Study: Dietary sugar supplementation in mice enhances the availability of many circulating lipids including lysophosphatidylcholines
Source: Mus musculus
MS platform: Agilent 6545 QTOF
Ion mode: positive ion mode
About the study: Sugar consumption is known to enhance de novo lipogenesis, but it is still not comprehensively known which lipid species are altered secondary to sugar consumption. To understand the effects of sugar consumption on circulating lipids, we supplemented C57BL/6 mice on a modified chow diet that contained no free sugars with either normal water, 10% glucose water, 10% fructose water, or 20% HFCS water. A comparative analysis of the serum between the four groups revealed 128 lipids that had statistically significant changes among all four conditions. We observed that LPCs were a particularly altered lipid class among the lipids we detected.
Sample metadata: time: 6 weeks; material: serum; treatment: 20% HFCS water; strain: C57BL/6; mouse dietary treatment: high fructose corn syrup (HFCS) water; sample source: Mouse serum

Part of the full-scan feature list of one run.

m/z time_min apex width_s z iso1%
932.9 23.69 4.9e4 5 1 59
904.8 23.70 3.9e3 8 1 49
874.8 23.72 1.6e6 6 1 60
944.9 23.72 4.1e5 6 1 73
958.9 23.72 1.1e5 5 1 62
930.9 23.72 7.0e3 5 1 58
575.5 23.72 5.1e3 6 1 39
986.9 23.74 3.9e3 6 1 25
601.5 23.74 2.9e3 5 1 38
900.8 23.75 4.5e5 6 1 71
970.9 23.75 9.9e4 6 1 63
984.9 23.76 2.2e4 6 1 60
879.7 23.77 1.4e4 9 1 54
905.8 23.79 8.9e3 10 1 58
712.6 23.79 4.8e3 4 1 51
950.8 23.81 3.6e4 5 1 61
976.8 23.81 5.9e3 5 1 78
836.8 23.83 7.0e3 3 1 51
1020.9 23.83 4.8e3 5 1 69
952.8 23.84 8.0e3 5 - -
906.9 23.84 2.9e3 4 1 54
862.8 23.86 2.4e4 5 1 54
932.9 23.86 7.9e3 5 1 62
888.8 23.87 1.7e4 5 1 55
282.3 23.90 4.4e3 14 1 20
953.8 23.91 6.5e3 8 1 39
926.8 23.91 1.6e5 6 1 63
1010.9 23.91 1.1e4 5 1 66
931.8 23.91 1.0e4 5 1 59
996.9 23.92 4.4e4 4 1 62
693.6 23.92 2.3e4 3 1 45
175.1 23.93 3.6e3 4 1 14
688.6 23.94 7.4e5 4 1 47
370.4 23.94 1.0e5 4 - -
671.6 23.94 6.4e3 4 1 45
876.8 23.96 1.6e6 2 - -
881.8 23.96 1.6e4 3 1 54
894.9 23.96 2.8e3 6 1 58
824.8 23.97 6.7e3 5 1 49
934.9 23.98 1.7e4 6 1 53
